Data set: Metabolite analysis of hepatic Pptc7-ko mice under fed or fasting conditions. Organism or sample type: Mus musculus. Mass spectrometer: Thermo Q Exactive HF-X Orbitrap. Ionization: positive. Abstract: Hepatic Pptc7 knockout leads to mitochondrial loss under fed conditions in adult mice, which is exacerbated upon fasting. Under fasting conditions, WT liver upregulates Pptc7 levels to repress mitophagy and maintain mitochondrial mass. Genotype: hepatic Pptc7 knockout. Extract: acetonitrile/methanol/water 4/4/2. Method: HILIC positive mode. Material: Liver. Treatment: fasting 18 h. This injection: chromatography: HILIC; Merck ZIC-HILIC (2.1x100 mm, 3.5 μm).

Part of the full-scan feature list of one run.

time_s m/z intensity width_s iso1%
497 118.123 1.2e7 7 6
499 129.102 5.0e6 21 -
500 260.185 3.3e7 3 14
500 130.123 1.2e7 11 8
503 132.102 1.2e8 6 7
503 176.066 1.3e7 7 6
504 88.076 1.9e7 7 5
505 160.075 8.1e6 3 11
507 86.097 3.2e7 17 6
511 174.149 1.6e8 5 9
512 205.097 9.7e6 5 11
512 188.070 6.9e6 5 12
513 246.169 1.3e7 4 13
514 134.117 8.4e6 14 7
514 116.107 6.9e6 4 6
514 101.071 4.5e6 3 4
515 176.065 6.6e6 6 6
515 102.092 6.2e6 4 6
521 104.993 1.2e7 67 -
521 186.995 7.8e6 66 -
521 116.107 7.0e6 6 6
526 146.019 6.5e6 66 -
533 232.154 2.1e7 6 12
533 150.058 9.1e6 6 6
540 105.043 6.9e6 67 -
543 150.112 5.2e6 5 6
544 144.102 2.4e7 6 8
544 165.051 1.4e7 74 -
544 143.118 6.0e6 4 8
544 262.981 5.6e6 37 7
544 126.091 4.6e6 4 8
545 148.133 1.4e7 8 8
545 222.005 9.1e6 56 7
546 222.055 9.8e6 57 -
550 181.028 3.7e7 60 7
552 176.139 2.3e7 5 7
554 257.147 9.7e7 5 11
554 235.165 1.1e7 3 11
554 181.094 6.1e6 6 9
555 118.086 8.4e8 6 6
555 140.068 2.4e8 6 0
555 156.042 1.9e7 6 5
555 141.071 1.3e7 6 7
555 72.081 9.1e6 6 6
555 162.050 4.5e6 7 7
555 221.185 3.8e7 4 11
559 104.107 9.4e8 13 6
560 105.042 4.2e6 5 8
562 104.176 4.2e6 5 -
563 218.138 1.7e7 6 12
565 134.117 3.4e7 6 0
565 182.081 7.4e6 4 10
568 211.068 4.8e6 5 8
568 189.087 4.7e6 5 8
569 130.086 1.7e7 5 6
574 105.042 6.2e6 4 -
577 138.055 2.0e7 4 8
578 137.071 1.0e7 10 8
580 105.042 5.6e6 22 -
581 276.180 5.8e6 7 14
583 204.134 1.3e7 7 8
583 141.066 1.1e7 12 7
583 174.123 5.0e6 6 8
584 104.071 7.3e7 5 5
587 116.071 1.4e8 5 0
587 70.066 1.2e7 5 4
587 117.074 8.6e6 5 8
588 183.043 1.6e7 4 4
592 245.160 1.5e7 6 11
593 262.164 6.5e7 5 13
593 168.043 7.1e6 4 3
594 167.073 1.0e7 8 7
599 786.163 5.5e6 4 31
600 146.081 5.4e6 5 6
600 189.123 5.0e6 3 9
600 106.086 4.1e7 9 5
600 88.076 5.1e6 11 5
603 83.061 6.6e6 46 -
603 120.102 1.2e7 5 5
605 108.011 4.1e6 2 -
605 148.004 9.2e6 9 -
606 523.047 4.5e6 7 11
608 167.048 1.1e8 6 4
608 108.012 5.6e6 5 -
608 126.022 8.5e8 6 0
608 251.036 1.2e8 5 4
608 501.065 4.0e7 5 11
608 626.079 3.0e7 4 18
608 143.048 2.4e7 6 2
608 127.025 1.9e7 6 -
608 751.094 1.1e7 4 23
608 376.050 1.1e7 5 8
608 876.108 1.1e7 4 28
608 169.985 1.1e7 3 -
608 127.021 6.8e6 6 -
610 204.123 1.4e9 10 10
610 145.049 4.4e6 10 7
610 407.238 4.3e6 3 14
611 85.029 1.9e7 10 5
611 226.105 8.8e6 4 12
612 144.102 4.5e6 10 7
613 288.074 3.2e7 5 8
613 574.094 1.4e7 4 16
613 385.128 1.8e7 4 15
615 104.107 3.7e7 21 6
615 120.102 1.3e7 9 6
616 181.028 6.5e6 25 -
617 248.149 2.0e8 7 12
618 169.986 8.9e6 2 -
618 350.101 7.5e6 5 14
618 196.097 4.6e6 5 13
618 344.206 7.8e7 5 19
618 132.065 5.6e7 5 0
619 130.086 2.3e7 4 6
619 666.131 1.0e7 5 26
619 175.107 6.0e6 3 9
619 188.128 4.9e6 5 10
620 129.066 6.5e7 4 5
620 143.081 8.8e6 4 6
620 136.062 4.2e6 7 5
620 120.066 3.3e7 5 5
620 342.190 1.3e7 5 20
620 388.232 6.1e6 4 23
620 102.055 4.6e6 5 3
620 204.098 4.3e6 3 8
623 104.071 5.3e7 5 5
623 106.086 6.1e6 15 -
623 133.061 5.4e6 4 4
623 90.055 4.2e7 4 0
624 190.118 4.4e6 4 7
628 154.058 1.6e7 4 5
628 263.146 1.5e7 4 8
628 136.048 5.6e6 4 -
629 132.077 9.0e8 7 5
629 133.074 1.1e7 7 5
630 248.149 2.5e7 6 11
630 332.206 4.5e6 6 20
632 226.068 6.9e6 4 10
632 362.217 2.1e7 5 18
632 384.089 4.3e6 4 14
633 114.066 1.2e7 14 5
633 212.053 2.9e7 4 8
633 330.190 7.2e6 8 18
633 120.066 4.4e6 5 5
633 190.071 4.1e6 4 9
634 129.066 1.2e7 4 6
635 252.077 2.9e7 4 10
635 288.101 7.9e6 4 13
635 810.132 7.5e6 4 26
635 481.165 4.2e6 4 18
636 457.168 3.3e7 3 20
636 186.106 2.9e7 5 8
636 459.183 1.6e7 4 20
636 152.049 1.2e7 4 3
636 244.075 8.7e6 4 3
636 360.201 8.0e6 6 18
636 245.106 6.3e6 5 10
636 261.101 4.4e6 5 8
636 230.095 2.1e8 5 10
636 337.099 2.7e7 4 11
636 198.123 7.1e6 5 11
636 127.032 5.0e6 5 8
637 110.027 2.0e8 5 0
637 118.061 1.8e7 4 3
637 92.017 5.8e6 5 -
637 111.031 4.7e6 5 -
638 560.078 2.9e7 3 18
638 312.116 2.0e7 5 12
638 269.116 8.1e6 3 9
639 290.134 2.6e8 4 12
639 166.086 8.8e6 6 10
639 717.107 4.1e6 3 21
639 161.092 4.0e6 4 -
639 160.097 3.5e7 8 8
639 176.103 8.1e6 5 7
640 608.088 1.9e7 3 18
640 138.055 6.8e6 4 8
640 186.076 6.0e6 4 9
640 118.086 1.4e7 32 -
640 204.086 1.1e7 4 8
641 217.129 1.6e7 4 9
643 308.090 3.7e8 5 11
643 179.048 5.9e6 5 6
643 615.174 5.6e6 3 23
644 147.076 5.4e8 5 6
644 130.050 2.6e8 5 5
644 84.045 5.1e7 5 5
644 171.076 3.4e7 5 8
644 330.072 2.4e7 5 10
644 101.071 6.4e6 6 4
644 148.073 4.2e6 6 -
644 768.121 7.8e6 3 25
645 218.138 3.5e7 6 10
646 129.066 7.8e7 4 6
646 83.061 1.1e7 23 5
647 176.128 2.2e7 6 9
647 132.077 1.1e8 4 0
647 133.080 5.3e6 4 -
648 314.159 1.0e7 10 18
648 362.217 9.6e6 6 22
